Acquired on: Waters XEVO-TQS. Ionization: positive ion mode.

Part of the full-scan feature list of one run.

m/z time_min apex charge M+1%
388.203 3.44 3.2e6 - -
137.495 3.44 2.5e6 - -
128.342 3.44 2.3e6 - -
194.844 3.44 2.2e6 - -
189.659 3.44 2.1e6 - -
130.134 3.44 2.1e6 - -
161.689 3.44 2.1e6 - -
194.972 3.44 1.8e6 - -
173.466 3.46 3.4e6 - -
128.214 3.46 2.9e6 - -
161.369 3.46 2.5e6 - -
256.609 3.46 2.5e6 - -
216.925 3.46 2.3e6 - -
191.451 3.46 2.1e6 - -
142.615 3.46 1.9e6 - -
183.963 3.46 1.9e6 - -
189.595 3.46 1.8e6 - -
218.397 3.48 3.1e6 - -
202.524 3.48 2.5e6 - -
177.626 3.48 2.1e6 - -
121.942 3.48 2.0e6 - -
139.863 3.48 2.0e6 - -
127.894 3.49 3.3e6 - -
174.234 3.49 2.7e6 - -
183.899 3.49 2.4e6 - -
175.450 3.49 2.3e6 - -
194.908 3.49 2.1e6 - -
133.207 3.49 1.8e6 - -
139.991 3.49 1.8e6 - -
138.199 3.49 1.8e6 - -
176.218 3.49 1.4e6 - -
189.915 3.51 2.9e6 - -
256.865 3.51 2.6e6 - -
192.219 3.53 3.7e6 - -
163.993 3.53 2.4e6 - -
129.750 3.53 2.4e6 - -
190.043 3.53 2.2e6 - -
124.758 3.53 1.8e6 - -
139.735 3.54 2.4e6 - -
142.999 3.54 2.3e6 - -
143.127 3.54 2.0e6 - -
180.442 3.56 2.5e6 - -
129.686 3.56 2.5e6 - -
139.159 3.56 2.4e6 - -
161.945 3.56 2.4e6 - -
163.865 3.56 2.3e6 - -
226.590 3.58 3.4e6 - -
147.288 3.58 3.2e6 - -
183.771 3.58 1.7e6 - -
191.963 3.59 3.0e6 - -
61.329 3.59 2.7e6 - -
138.007 3.59 2.7e6 - -
191.387 3.59 2.6e6 - -
178.074 3.59 2.2e6 - -
175.578 3.59 2.1e6 - -
177.370 3.61 3.0e6 - -
432.495 3.61 2.8e6 - -
192.091 3.61 2.4e6 - -
227.358 3.61 2.3e6 - -
142.743 3.61 2.3e6 - -
202.652 3.61 2.3e6 - -
206.749 3.61 2.1e6 - -
163.609 3.61 1.9e6 - -
111.189 3.61 1.8e6 - -
191.579 3.61 1.8e6 - -
172.506 3.61 1.7e6 - -
131.991 3.63 3.2e6 - -
128.150 3.63 3.0e6 - -
110.997 3.63 2.8e6 - -
137.559 3.63 2.6e6 - -
120.854 3.63 2.6e6 - -
120.214 3.63 2.6e6 - -
138.071 3.63 2.5e6 - -
137.623 3.63 2.4e6 - -
163.929 3.63 2.4e6 - -
139.799 3.63 2.0e6 - -
137.879 3.63 1.9e6 - -
180.634 3.64 3.6e6 - -
217.053 3.64 2.9e6 - -
127.574 3.64 2.6e6 - -
137.815 3.64 2.6e6 - -
218.397 3.64 2.5e6 - -
122.198 3.64 2.1e6 - -
137.687 3.64 2.1e6 - -
173.530 3.66 3.7e6 - -
216.797 3.66 3.3e6 - -
175.706 3.66 2.8e6 - -
149.336 3.66 2.5e6 - -
128.342 3.66 2.0e6 - -
128.854 3.66 1.7e6 - -
172.570 3.68 3.5e6 - -
432.559 3.68 3.3e6 - -
202.780 3.68 2.9e6 - -
174.298 3.68 2.7e6 - -
256.929 3.68 2.6e6 - -
111.125 3.68 2.0e6 - -
163.481 3.68 1.8e6 - -
143.063 3.68 1.6e6 - -
119.446 3.69 3.0e6 - -
181.851 3.69 2.5e6 - -
177.882 3.69 2.0e6 - -
132.119 3.69 1.8e6 - -
181.915 3.69 1.7e6 - -
137.751 3.71 3.8e6 - -
163.737 3.71 2.4e6 - -
140.119 3.71 2.4e6 - -
431.535 3.73 3.4e6 - -
216.669 3.73 3.3e6 - -
120.982 3.73 2.9e6 - -
110.933 3.73 2.9e6 - -
256.801 3.73 2.8e6 - -
142.551 3.73 2.1e6 - -
150.360 3.73 1.7e6 - -
162.073 3.74 2.7e6 - -
121.686 3.74 2.5e6 - -
256.353 3.74 1.9e6 - -
183.707 3.74 1.5e6 - -
134.551 3.76 3.3e6 - -
180.570 3.76 3.0e6 - -
161.433 3.76 2.9e6 - -
138.839 3.76 2.9e6 - -
74.386 3.76 2.8e6 - -
143.191 3.76 2.2e6 - -
164.185 3.76 2.1e6 - -
75.346 3.76 1.9e6 - -
191.643 3.78 3.4e6 - -
173.594 3.78 3.2e6 - -
176.026 3.78 3.2e6 - -
130.006 3.78 2.5e6 - -
116.373 3.78 2.4e6 - -
178.010 3.78 2.3e6 - -
139.735 3.78 2.0e6 - -
166.937 3.78 2.0e6 - -
150.296 3.79 2.7e6 - -
182.043 3.79 2.6e6 - -
431.471 3.79 2.3e6 - -
142.487 3.79 2.3e6 - -
161.945 3.79 2.2e6 - -
216.605 3.79 2.2e6 - -
190.299 3.79 2.1e6 - -
111.061 3.79 2.0e6 - -
432.623 3.79 2.0e6 - -
206.941 3.79 1.9e6 - -
192.923 3.79 1.8e6 - -
432.687 3.79 1.7e6 - -
206.877 3.79 1.6e6 - -
216.861 3.81 2.8e6 - -
164.121 3.81 2.6e6 - -
163.865 3.81 2.5e6 - -
134.423 3.81 2.4e6 - -
219.294 3.81 2.3e6 - -
191.579 3.81 2.0e6 - -
161.881 3.83 2.6e6 - -
183.899 3.83 2.5e6 - -
137.751 3.83 2.5e6 - -
121.942 3.83 2.4e6 - -
189.595 3.83 2.1e6 - -
163.609 3.83 2.0e6 - -
161.369 3.83 1.9e6 - -
139.223 3.84 3.1e6 - -
122.006 3.84 2.7e6 - -
226.526 3.84 2.5e6 - -
189.723 3.84 2.3e6 - -
161.625 3.84 2.2e6 - -
194.844 3.84 2.2e6 - -
217.181 3.84 2.1e6 - -
388.011 3.84 2.1e6 - -
121.046 3.86 3.3e6 - -
164.185 3.86 2.7e6 - -
142.679 3.86 2.4e6 - -
279.266 3.86 2.4e6 - -
127.574 3.86 2.4e6 - -
120.534 3.86 2.3e6 - -
189.851 3.86 2.2e6 - -
279.330 3.86 1.6e6 - -
119.510 3.88 3.2e6 - -
202.780 3.88 2.8e6 - -
181.146 3.88 2.7e6 - -
181.723 3.88 2.4e6 - -
142.807 3.88 2.2e6 - -
187.931 3.88 1.9e6 - -
195.164 3.88 1.9e6 - -
138.199 3.88 1.8e6 - -
132.439 3.89 2.5e6 - -
166.745 3.89 2.3e6 - -
175.514 3.89 2.3e6 - -
125.142 3.89 2.1e6 - -
133.207 3.89 2.1e6 - -
138.135 3.89 1.9e6 - -
137.559 3.89 1.9e6 - -
128.278 3.91 3.0e6 - -
127.702 3.91 3.0e6 - -
149.528 3.91 2.6e6 - -
216.477 3.91 2.5e6 - -
137.495 3.91 2.3e6 - -
184.091 3.91 2.2e6 - -
88.659 3.91 2.2e6 - -
110.741 3.91 1.7e6 - -
160.409 3.93 2.9e6 - -
177.690 3.93 2.2e6 - -
